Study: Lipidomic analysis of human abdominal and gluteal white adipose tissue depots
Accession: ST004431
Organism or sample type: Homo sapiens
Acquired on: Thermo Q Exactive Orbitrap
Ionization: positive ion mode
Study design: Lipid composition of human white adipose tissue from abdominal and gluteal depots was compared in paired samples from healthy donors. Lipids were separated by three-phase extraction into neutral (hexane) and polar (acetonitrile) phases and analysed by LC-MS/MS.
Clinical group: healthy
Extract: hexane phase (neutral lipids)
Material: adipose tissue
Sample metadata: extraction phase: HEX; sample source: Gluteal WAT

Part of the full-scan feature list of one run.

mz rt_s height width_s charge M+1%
424.8976 634 2.0e5 556 - -
507.1380 634 1.8e5 40 - -
383.3156 634 1.6e5 16 - -
255.2322 634 1.2e5 695 - -
603.5352 634 1.0e5 291 - -
301.9007 634 8.0e4 326 - -
736.5424 637 1.4e6 16 1 55
722.5295 637 1.3e6 19 - -
731.4911 637 1.2e6 13 1 45
745.4919 637 9.8e5 16 1 44
706.4937 637 7.1e5 13 1 61
821.4090 637 5.5e5 13 1 41
770.4142 637 5.3e5 13 1 60
495.2319 637 5.0e5 11 - -
743.3921 637 4.8e5 13 - -
780.5336 637 4.1e5 16 1 45
792.6048 637 4.1e5 11 - -
563.4668 637 3.1e5 16 - -
805.3850 637 2.9e5 8 - -
648.4280 637 2.6e5 11 - -
751.5545 637 2.5e5 16 - -
668.6194 637 2.2e5 19 - -
753.6432 637 2.2e5 45 - -
670.4102 637 2.1e5 16 - -
253.2164 637 2.1e5 19 - -
750.5237 637 1.9e5 16 - -
453.3258 637 1.8e5 503 - -
285.2064 637 1.0e5 235 - -
752.5375 640 1.0e6 19 1 69
721.5070 640 7.6e5 16 - -
680.5587 640 6.9e5 19 - -
681.4348 640 5.8e5 16 - -
720.5123 640 2.4e5 13 - -
1045.6487 640 2.2e5 19 1 59
528.4991 640 1.7e5 46 - -
283.2268 640 1.6e5 27 - -
442.1255 640 1.1e5 633 - -
696.5016 642 8.2e5 19 1 17
1075.7121 642 4.1e5 21 1 60
722.5001 642 3.6e5 24 - -
751.5226 642 1.9e5 16 - -
513.4198 642 1.0e5 107 - -
319.2846 642 9.0e4 416 - -
564.4993 645 8.3e5 11 - -
547.4727 645 6.3e5 13 1 46
582.5096 648 8.7e5 27 1 36
587.4656 648 5.0e5 19 1 41
447.3837 648 1.3e5 56 - -
786.6017 648 8.8e4 16 - -
377.3267 648 8.4e4 275 - -
608.5255 650 1.4e6 16 1 39
613.4809 650 6.8e5 16 - -
614.4839 650 4.9e5 22 1 21
629.4559 650 2.1e5 14 - -
432.2812 650 1.1e5 251 - -
549.9187 650 1.1e5 200 - -
873.7761 650 8.4e4 59 - -
474.3799 650 7.6e4 110 - -
746.5645 650 7.4e4 62 - -
461.3638 650 7.1e4 67 - -
333.3003 653 9.0e4 158 - -
492.8851 653 7.9e4 149 - -
436.8716 656 1.2e5 313 - -
511.4732 656 7.3e4 30 - -
550.2184 659 4.4e5 13 1 47
1072.3091 659 3.6e5 11 1 104
598.5055 659 2.8e5 19 1 46
452.2345 659 7.4e4 152 - -
668.5457 659 6.6e4 22 - -
315.2534 659 5.5e4 16 - -
603.4605 661 1.4e5 16 - -
571.9318 661 1.0e5 160 - -
557.4140 661 7.2e4 67 - -
514.8775 661 7.1e4 51 - -
579.4277 661 6.7e4 32 - -
634.5415 664 9.6e5 22 1 44
639.4970 664 5.1e5 21 1 37
760.5846 664 9.5e4 22 - -
414.1834 664 8.9e4 256 - -
330.2641 664 8.8e4 254 - -
378.9010 664 6.5e4 59 - -
540.3935 667 2.1e5 13 - -
494.8307 667 6.8e4 56 - -
483.8434 667 6.8e4 48 - -
414.8683 667 6.7e4 62 - -
375.8446 667 6.6e4 59 - -
328.3215 667 6.2e4 35 - -
546.4556 669 3.8e5 13 - -
704.0100 669 8.1e4 101 - -
656.5475 669 7.8e4 30 - -
296.2306 669 6.6e4 43 - -
686.4966 669 6.5e4 53 - -
561.1103 669 6.4e4 64 - -
538.5202 672 7.2e5 11 1 38
560.5021 672 5.0e5 11 1 39
520.5098 672 2.2e5 11 - -
550.4176 672 1.0e5 133 - -
734.5696 672 8.7e4 19 - -
289.2741 672 7.4e4 112 - -
709.8261 672 6.0e4 29 - -
359.8593 672 5.5e4 19 - -
385.2352 675 6.2e4 21 - -
608.5260 677 5.6e5 13 1 39
613.4815 677 3.2e5 13 - -
624.5210 677 1.9e5 29 1 40
629.4772 677 9.9e4 24 - -
575.4663 680 9.6e4 21 - -
711.5973 680 9.3e4 139 - -
274.2744 680 5.6e4 19 - -
736.6097 683 1.9e5 69 1 45
550.6297 683 1.1e5 37 - -
375.3222 683 8.0e4 189 - -
715.5496 683 7.4e4 13 - -
741.5656 685 9.7e4 16 - -
932.7929 685 9.0e4 13 - -
417.3462 685 8.8e4 176 - -
794.6515 685 7.9e4 46 - -
261.0929 685 6.2e4 43 - -
430.3771 685 6.2e4 16 - -
481.2849 685 5.7e4 35 - -
879.7483 685 5.7e4 21 - -
878.7478 685 5.5e4 27 - -
563.8227 685 5.5e4 29 - -
686.5571 688 2.0e5 27 - -
374.0635 688 6.0e4 56 - -
658.5420 691 5.4e5 13 - -
663.4957 691 3.3e5 11 - -
504.3611 691 6.6e4 51 - -
768.6348 691 5.9e4 40 - -
596.5274 693 1.6e5 11 - -
601.4808 693 1.1e5 27 - -
762.6255 693 1.1e5 45 - -
558.8578 693 5.4e4 19 - -
586.5052 696 1.6e5 16 - -
591.4606 696 1.0e5 11 - -
767.5825 696 7.3e4 11 - -
391.1078 696 6.9e4 75 - -
263.2375 696 5.9e4 24 - -
848.2734 699 6.8e5 11 1 77
368.8832 701 1.5e5 685 - -
504.8606 701 7.9e4 75 - -
388.2548 704 1.1e5 326 - -
681.9974 704 1.0e5 192 - -
495.8347 704 7.6e4 59 - -
284.9105 704 7.3e4 43 - -
409.2722 704 6.4e4 61 - -
326.2330 704 5.8e4 24 - -
520.3341 704 5.7e4 24 - -
582.5943 707 1.4e6 16 1 39
575.4911 707 3.5e5 13 1 37
568.5786 707 1.6e5 13 - -
453.8621 707 7.9e4 123 - -
328.3578 707 7.5e4 149 - -
282.2798 707 6.2e4 11 - -
441.8881 709 6.4e4 64 - -
818.7240 712 6.3e4 85 - -
660.5573 715 5.4e5 19 1 46
665.5126 715 3.8e5 16 1 38
670.5615 715 1.9e5 40 1 49
421.3361 715 1.1e5 310 - -
1147.3286 717 3.2e5 11 1 100
675.5169 717 1.3e5 32 - -
714.5894 717 9.4e4 21 - -
439.8166 717 8.2e4 155 - -
631.4709 720 7.9e5 11 1 38
612.5571 720 5.8e5 441 - -
634.5413 720 3.5e5 13 - -
311.2580 720 3.3e5 19 - -
623.3697 720 3.1e5 11 - -
639.4967 720 2.5e5 11 - -
676.5301 720 1.6e5 11 - -
285.2427 720 1.4e5 43 - -
605.4550 723 7.7e5 13 1 36
710.4740 723 7.6e5 13 1 49
744.1705 723 3.5e5 16 1 69
549.4882 723 2.9e5 13 1 40
657.4677 723 2.1e5 11 - -
385.2104 723 1.1e5 181 - -
460.3642 723 7.1e4 88 - -
457.2734 723 6.6e4 99 - -
563.4656 725 9.5e5 13 1 39
633.4896 725 2.7e5 13 - -
558.5103 725 2.7e5 13 - -
696.5775 725 1.4e5 176 1 45
408.2305 725 9.7e4 173 - -
252.9975 725 6.5e4 93 - -
358.8543 731 1.0e5 280 - -
551.5522 731 9.7e4 11 - -
385.1544 731 7.9e4 152 - -
728.6062 731 7.6e4 19 - -
400.1820 731 6.8e4 112 - -
288.2537 731 6.4e4 104 - -
657.4870 733 9.8e5 11 1 37
664.5883 733 4.0e5 11 1 51
685.5199 733 3.0e5 11 - -
680.5628 733 1.8e5 11 - -
700.5760 733 1.5e5 16 - -
416.3741 733 1.5e5 342 - -
619.5303 733 1.3e5 11 - -
689.5328 733 1.2e5 45 - -
